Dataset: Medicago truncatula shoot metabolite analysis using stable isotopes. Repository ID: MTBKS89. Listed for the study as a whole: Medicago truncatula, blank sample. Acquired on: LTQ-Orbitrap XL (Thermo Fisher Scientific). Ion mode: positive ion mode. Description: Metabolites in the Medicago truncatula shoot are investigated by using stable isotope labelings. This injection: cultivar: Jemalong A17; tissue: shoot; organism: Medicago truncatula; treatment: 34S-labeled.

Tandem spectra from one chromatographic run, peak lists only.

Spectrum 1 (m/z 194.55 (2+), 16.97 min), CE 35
mzs = [138.07, 174.03, 182.86]
intensities = [0.25, 0.71, 1.00]

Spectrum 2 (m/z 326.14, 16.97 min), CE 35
mzs = [231.24, 232.14, 249.04, 250.02, 274.08, 291.25, 292.02, 309.19]
intensities = [0.12, 0.17, 0.06, 0.10, 0.14, 0.30, 1.00, 0.13]

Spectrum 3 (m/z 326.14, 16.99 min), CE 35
mzs = [230.99, 248.91, 273.03, 290.94, 291.95]
intensities = [0.19, 0.14, 0.15, 1.00, 0.05]

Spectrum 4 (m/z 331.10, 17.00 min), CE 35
mzs = [227.10, 245.25, 271.15, 287.21]
intensities = [0.04, 0.06, 0.06, 1.00]

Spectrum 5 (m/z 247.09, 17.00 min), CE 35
mzs = [144.08, 229.09]
intensities = [1.00, 0.41]

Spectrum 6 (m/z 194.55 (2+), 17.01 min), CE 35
mzs = [135.09, 138.08, 153.03, 164.10, 173.38, 173.99, 176.17, 177.20, 182.87, 185.23]
intensities = [0.05, 0.97, 0.08, 0.04, 0.06, 0.72, 0.06, 0.05, 1.00, 0.08]

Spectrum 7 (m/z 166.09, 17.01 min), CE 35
mzs = [120.05, 149.02]
intensities = [1.00, 0.06]

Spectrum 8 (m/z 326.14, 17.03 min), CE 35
mzs = [231.11, 248.94, 273.04, 290.93, 291.98, 308.27, 309.18]
intensities = [0.20, 0.15, 0.15, 1.00, 0.06, 0.05, 0.04]

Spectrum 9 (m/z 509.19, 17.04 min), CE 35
mzs = [270.17, 285.02, 302.10, 320.28, 352.11, 367.23, 377.16, 477.21, 491.09, 492.30]
intensities = [0.10, 0.05, 0.17, 0.05, 0.48, 0.07, 0.09, 1.00, 0.30, 0.12]

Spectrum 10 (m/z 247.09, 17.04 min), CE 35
mzs = [144.04, 175.02, 201.11, 229.04, 238.08]
intensities = [1.00, 0.04, 0.07, 0.61, 0.05]

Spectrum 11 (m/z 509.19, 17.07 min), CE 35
mzs = [268.14, 270.17, 285.06, 302.11, 352.15, 367.13, 377.24, 477.16, 491.05, 492.15]
intensities = [0.05, 0.10, 0.05, 0.19, 0.51, 0.07, 0.09, 1.00, 0.33, 0.13]

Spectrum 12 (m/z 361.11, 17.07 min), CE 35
mzs = [275.23, 317.20]
intensities = [0.05, 1.00]

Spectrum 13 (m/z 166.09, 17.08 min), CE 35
mzs = [120.05, 149.01]
intensities = [1.00, 0.05]

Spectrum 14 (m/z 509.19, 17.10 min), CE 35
mzs = [270.11, 302.11, 320.16, 352.10, 367.19, 377.15, 477.21, 490.43, 491.17, 492.19]
intensities = [0.10, 0.16, 0.05, 0.44, 0.07, 0.09, 1.00, 0.05, 0.25, 0.13]

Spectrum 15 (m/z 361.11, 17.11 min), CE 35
mzs = [275.23, 317.16, 343.19]
intensities = [0.05, 1.00, 0.05]

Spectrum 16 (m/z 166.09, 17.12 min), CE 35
mzs = [120.03, 149.01]
intensities = [1.00, 0.06]

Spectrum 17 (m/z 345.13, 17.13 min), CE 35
mzs = [327.25, 328.17, 345.22]
intensities = [1.00, 0.15, 0.11]

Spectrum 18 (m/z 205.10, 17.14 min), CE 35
mzs = [188.09]
intensities = [1.00]

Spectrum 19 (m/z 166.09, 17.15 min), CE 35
mzs = [120.08, 149.03]
intensities = [1.00, 0.05]

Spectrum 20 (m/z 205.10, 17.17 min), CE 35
mzs = [188.11, 189.08]
intensities = [1.00, 0.05]

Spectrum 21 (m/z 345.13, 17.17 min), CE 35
mzs = [327.20, 345.19]
intensities = [1.00, 0.11]

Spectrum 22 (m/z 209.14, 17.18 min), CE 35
mzs = [149.09, 150.08, 192.12]
intensities = [0.27, 0.06, 1.00]

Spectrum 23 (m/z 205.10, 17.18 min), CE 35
mzs = [188.24, 189.11]
intensities = [0.04, 1.00]

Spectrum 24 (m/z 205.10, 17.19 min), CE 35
mzs = [188.08, 189.11]
intensities = [1.00, 0.09]

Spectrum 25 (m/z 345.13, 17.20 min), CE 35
mzs = [327.22, 345.21]
intensities = [1.00, 0.10]

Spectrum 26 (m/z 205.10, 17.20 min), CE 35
mzs = [188.22, 189.09]
intensities = [0.05, 1.00]

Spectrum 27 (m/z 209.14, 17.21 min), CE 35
mzs = [149.09, 150.08, 192.15]
intensities = [0.27, 0.06, 1.00]

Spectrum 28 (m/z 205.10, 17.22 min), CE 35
mzs = [188.08, 189.12]
intensities = [1.00, 0.09]

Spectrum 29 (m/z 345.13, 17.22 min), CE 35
mzs = [327.23, 345.19]
intensities = [1.00, 0.11]

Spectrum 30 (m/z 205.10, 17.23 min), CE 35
mzs = [188.26, 189.06]
intensities = [0.05, 1.00]

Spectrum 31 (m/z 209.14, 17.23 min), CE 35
mzs = [149.09, 150.18, 192.11]
intensities = [0.30, 0.05, 1.00]

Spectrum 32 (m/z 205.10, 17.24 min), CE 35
mzs = [188.04, 189.12]
intensities = [1.00, 0.08]

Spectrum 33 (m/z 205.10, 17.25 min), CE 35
mzs = [188.41, 189.12]
intensities = [0.07, 1.00]

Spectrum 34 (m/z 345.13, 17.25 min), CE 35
mzs = [327.22, 345.20]
intensities = [1.00, 0.11]

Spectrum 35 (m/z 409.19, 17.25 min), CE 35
mzs = [188.12, 205.09]
intensities = [0.28, 1.00]

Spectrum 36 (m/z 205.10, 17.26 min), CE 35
mzs = [188.03, 189.07]
intensities = [1.00, 0.06]

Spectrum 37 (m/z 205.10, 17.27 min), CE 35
mzs = [188.25, 189.07]
intensities = [0.06, 1.00]

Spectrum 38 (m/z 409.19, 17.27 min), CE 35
mzs = [188.07, 205.07]
intensities = [0.31, 1.00]

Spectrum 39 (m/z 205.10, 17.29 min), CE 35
mzs = [188.11, 189.18]
intensities = [1.00, 0.08]

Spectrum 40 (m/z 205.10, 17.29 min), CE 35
mzs = [189.08]
intensities = [1.00]

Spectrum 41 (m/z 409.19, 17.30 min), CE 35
mzs = [188.10, 205.07]
intensities = [0.31, 1.00]

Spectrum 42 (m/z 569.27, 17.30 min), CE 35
mzs = [188.09, 205.10]
intensities = [0.47, 1.00]

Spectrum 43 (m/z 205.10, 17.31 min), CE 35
mzs = [188.09, 189.17]
intensities = [1.00, 0.08]

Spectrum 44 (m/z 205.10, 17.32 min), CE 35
mzs = [188.22, 189.13]
intensities = [0.04, 1.00]

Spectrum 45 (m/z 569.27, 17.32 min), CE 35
mzs = [188.05, 205.10]
intensities = [0.50, 1.00]

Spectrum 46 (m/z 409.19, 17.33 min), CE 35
mzs = [188.08, 205.07]
intensities = [0.33, 1.00]

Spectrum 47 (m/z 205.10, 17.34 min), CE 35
mzs = [188.07, 189.09]
intensities = [1.00, 0.09]

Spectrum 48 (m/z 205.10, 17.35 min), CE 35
mzs = [188.22, 189.07]
intensities = [0.05, 1.00]

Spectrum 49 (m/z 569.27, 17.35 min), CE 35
mzs = [188.11, 205.14]
intensities = [0.45, 1.00]

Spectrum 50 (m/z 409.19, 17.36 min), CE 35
mzs = [188.18, 205.17, 391.19]
intensities = [0.30, 1.00, 0.07]

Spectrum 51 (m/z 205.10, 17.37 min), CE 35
mzs = [188.09, 189.17]
intensities = [1.00, 0.08]

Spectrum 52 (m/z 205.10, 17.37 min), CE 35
mzs = [189.08]
intensities = [1.00]

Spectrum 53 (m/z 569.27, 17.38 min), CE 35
mzs = [188.10, 205.07, 551.31]
intensities = [0.52, 1.00, 0.05]

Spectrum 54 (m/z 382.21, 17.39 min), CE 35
mzs = [121.07, 167.07, 185.03, 202.95, 217.18, 220.08, 329.18, 346.54, 347.17, 364.69]
intensities = [0.13, 0.53, 1.00, 0.88, 0.07, 0.10, 0.19, 0.14, 0.38, 0.49]

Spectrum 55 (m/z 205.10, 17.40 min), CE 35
mzs = [188.08, 189.10]
intensities = [1.00, 0.08]

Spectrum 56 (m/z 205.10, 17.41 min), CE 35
mzs = [189.02]
intensities = [1.00]

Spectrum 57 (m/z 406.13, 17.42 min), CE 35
mzs = [165.06, 189.02, 207.07, 231.16, 248.08, 249.10, 334.98, 353.06, 361.24, 362.37]
intensities = [0.29, 0.32, 0.68, 0.18, 0.11, 0.70, 0.18, 1.00, 0.36, 0.16]

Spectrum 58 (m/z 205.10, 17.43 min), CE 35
mzs = [188.06, 189.06]
intensities = [1.00, 0.09]

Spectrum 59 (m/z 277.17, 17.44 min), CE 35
mzs = [114.05, 115.05, 147.13, 217.16, 218.14, 235.28, 260.19]
intensities = [0.19, 0.08, 0.05, 0.23, 0.06, 0.04, 1.00]

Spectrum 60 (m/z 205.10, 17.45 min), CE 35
mzs = [189.00]
intensities = [1.00]

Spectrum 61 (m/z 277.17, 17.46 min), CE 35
mzs = [114.09, 115.06, 147.01, 217.21, 218.22, 235.25, 260.17, 261.26]
intensities = [0.24, 0.09, 0.07, 0.25, 0.10, 0.05, 1.00, 0.16]

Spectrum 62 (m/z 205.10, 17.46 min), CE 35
mzs = [188.10]
intensities = [1.00]

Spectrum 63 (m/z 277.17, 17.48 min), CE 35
mzs = [114.07, 115.06, 218.19, 219.13, 236.22, 261.12]
intensities = [0.12, 0.12, 0.21, 0.06, 0.04, 1.00]

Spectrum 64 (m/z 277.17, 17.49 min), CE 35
mzs = [114.04, 115.09, 147.07, 217.22, 218.19, 260.20, 261.27]
intensities = [0.21, 0.09, 0.07, 0.26, 0.11, 1.00, 0.17]

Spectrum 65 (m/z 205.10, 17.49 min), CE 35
mzs = [188.11]
intensities = [1.00]

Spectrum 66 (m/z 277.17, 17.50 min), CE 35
mzs = [114.06, 115.12, 218.24, 219.14, 236.21, 260.43, 261.24]
intensities = [0.13, 0.13, 0.21, 0.06, 0.04, 0.09, 1.00]

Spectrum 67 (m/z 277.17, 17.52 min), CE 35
mzs = [114.08, 115.07, 147.15, 217.17, 218.17, 235.15, 260.19, 261.23]
intensities = [0.22, 0.10, 0.07, 0.25, 0.11, 0.04, 1.00, 0.17]

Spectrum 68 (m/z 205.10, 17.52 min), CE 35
mzs = [188.08]
intensities = [1.00]

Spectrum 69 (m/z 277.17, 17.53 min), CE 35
mzs = [114.09, 115.10, 218.21, 219.22, 236.18, 260.18, 261.22]
intensities = [0.12, 0.12, 0.21, 0.06, 0.05, 0.05, 1.00]

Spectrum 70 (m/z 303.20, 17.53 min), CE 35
mzs = [187.14, 212.13, 229.16, 230.14, 247.22, 285.22]
intensities = [0.06, 0.27, 0.15, 0.06, 1.00, 0.10]

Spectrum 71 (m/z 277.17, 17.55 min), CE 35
mzs = [114.08, 115.12, 147.02, 217.17, 218.18, 235.22, 260.13, 261.14]
intensities = [0.23, 0.10, 0.07, 0.26, 0.11, 0.05, 1.00, 0.17]

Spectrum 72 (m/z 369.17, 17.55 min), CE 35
mzs = [182.01, 336.91, 351.14]
intensities = [0.21, 0.19, 1.00]

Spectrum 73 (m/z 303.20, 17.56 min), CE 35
mzs = [187.15, 212.14, 229.15, 230.16, 247.20, 285.30]
intensities = [0.06, 0.25, 0.16, 0.07, 1.00, 0.10]

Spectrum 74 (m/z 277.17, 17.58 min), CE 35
mzs = [114.02, 115.07, 147.05, 217.21, 218.18, 235.18, 260.17, 261.21]
intensities = [0.23, 0.09, 0.07, 0.26, 0.10, 0.05, 1.00, 0.16]

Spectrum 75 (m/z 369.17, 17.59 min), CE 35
mzs = [182.10, 336.87, 351.17]
intensities = [0.20, 0.19, 1.00]

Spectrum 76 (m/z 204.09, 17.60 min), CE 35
mzs = [159.07, 187.06, 188.09]
intensities = [0.04, 0.10, 1.00]

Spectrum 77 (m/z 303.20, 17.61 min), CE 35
mzs = [187.20, 212.12, 229.24, 230.21, 233.22, 247.20, 259.01, 285.19, 294.71, 295.33]
intensities = [0.06, 0.26, 0.16, 0.08, 0.28, 1.00, 0.12, 0.16, 0.10, 0.13]

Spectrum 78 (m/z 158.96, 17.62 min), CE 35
mzs = [96.94, 99.00, 114.95, 117.03, 117.92, 138.08, 140.03, 141.02, 142.05, 146.93]
intensities = [1.00, 0.30, 0.22, 0.15, 0.14, 0.54, 0.56, 0.68, 0.18, 0.61]

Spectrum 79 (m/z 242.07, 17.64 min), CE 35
mzs = [224.02]
intensities = [1.00]

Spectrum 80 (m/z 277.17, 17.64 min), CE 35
mzs = [114.08, 115.08, 147.04, 217.15, 218.16, 235.11, 260.15]
intensities = [0.16, 0.06, 0.05, 0.23, 0.06, 0.06, 1.00]

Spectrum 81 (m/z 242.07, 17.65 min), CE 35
mzs = [221.69, 224.05, 225.05]
intensities = [0.08, 1.00, 0.11]

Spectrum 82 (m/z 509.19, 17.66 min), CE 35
mzs = [208.19, 268.16, 270.12, 285.18, 302.15, 352.21, 377.23, 477.30, 491.39, 492.21]
intensities = [0.09, 0.10, 0.12, 0.22, 0.22, 0.10, 0.36, 0.24, 0.28, 1.00]

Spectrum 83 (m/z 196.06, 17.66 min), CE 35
mzs = [138.04, 178.08]
intensities = [0.05, 1.00]

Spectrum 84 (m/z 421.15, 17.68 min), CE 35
mzs = [156.17, 231.14, 289.06, 307.14, 368.04, 375.12, 385.10, 386.02, 403.59, 412.02]
intensities = [0.14, 0.06, 0.05, 0.06, 0.11, 0.06, 0.11, 0.54, 1.00, 0.05]

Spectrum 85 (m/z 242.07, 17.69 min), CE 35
mzs = [224.10, 225.17]
intensities = [1.00, 0.08]

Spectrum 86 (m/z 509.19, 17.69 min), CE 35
mzs = [208.15, 268.11, 270.23, 285.13, 302.11, 352.13, 377.19, 477.19, 491.43, 492.18]
intensities = [0.10, 0.11, 0.12, 0.27, 0.27, 0.12, 0.40, 0.30, 0.39, 1.00]

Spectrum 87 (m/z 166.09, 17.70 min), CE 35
mzs = [120.03, 148.96]
intensities = [1.00, 0.06]

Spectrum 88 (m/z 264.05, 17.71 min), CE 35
mzs = [123.95, 155.03, 201.10, 217.96, 222.22, 235.22, 236.17, 245.44, 246.17, 249.29]
intensities = [0.14, 0.10, 0.38, 0.18, 0.27, 0.15, 0.17, 0.17, 1.00, 0.22]

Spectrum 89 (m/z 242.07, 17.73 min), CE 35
mzs = [195.96, 224.09, 225.18]
intensities = [0.05, 1.00, 0.09]

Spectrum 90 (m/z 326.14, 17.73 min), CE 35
mzs = [231.20, 249.04, 273.07, 280.12, 290.88]
intensities = [0.25, 0.11, 0.12, 0.06, 1.00]

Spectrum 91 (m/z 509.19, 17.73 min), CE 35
mzs = [268.11, 270.13, 285.08, 302.16, 352.19, 377.31, 477.25, 490.47, 491.45, 492.25]
intensities = [0.14, 0.11, 0.25, 0.25, 0.11, 0.34, 0.30, 0.11, 0.52, 1.00]

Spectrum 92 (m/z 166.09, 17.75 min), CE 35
mzs = [120.03, 149.04]
intensities = [1.00, 0.04]

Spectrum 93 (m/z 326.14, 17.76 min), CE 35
mzs = [231.03, 249.03, 273.07, 290.89, 291.98]
intensities = [0.27, 0.10, 0.12, 1.00, 0.08]

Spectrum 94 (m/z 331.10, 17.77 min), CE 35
mzs = [245.20, 271.18, 287.27, 313.12, 322.07]
intensities = [0.08, 0.06, 1.00, 0.12, 0.05]

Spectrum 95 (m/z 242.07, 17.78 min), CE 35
mzs = [224.04]
intensities = [1.00]

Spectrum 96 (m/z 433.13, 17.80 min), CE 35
mzs = [127.03, 289.17, 307.13]
intensities = [1.00, 0.06, 0.13]

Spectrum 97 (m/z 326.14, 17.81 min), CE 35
mzs = [231.00, 249.16, 273.09, 290.96, 308.20]
intensities = [0.27, 0.12, 0.12, 1.00, 0.05]

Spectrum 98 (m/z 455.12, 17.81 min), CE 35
mzs = [185.11, 267.24, 329.19, 393.22, 395.27]
intensities = [0.07, 0.07, 1.00, 0.18, 0.11]

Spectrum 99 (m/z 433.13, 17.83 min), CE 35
mzs = [127.00, 289.12, 307.15]
intensities = [1.00, 0.05, 0.09]

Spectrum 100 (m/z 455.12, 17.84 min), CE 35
mzs = [185.06, 267.25, 329.19, 353.28, 393.21, 395.18, 437.21]
intensities = [0.07, 0.08, 1.00, 0.05, 0.19, 0.12, 0.05]
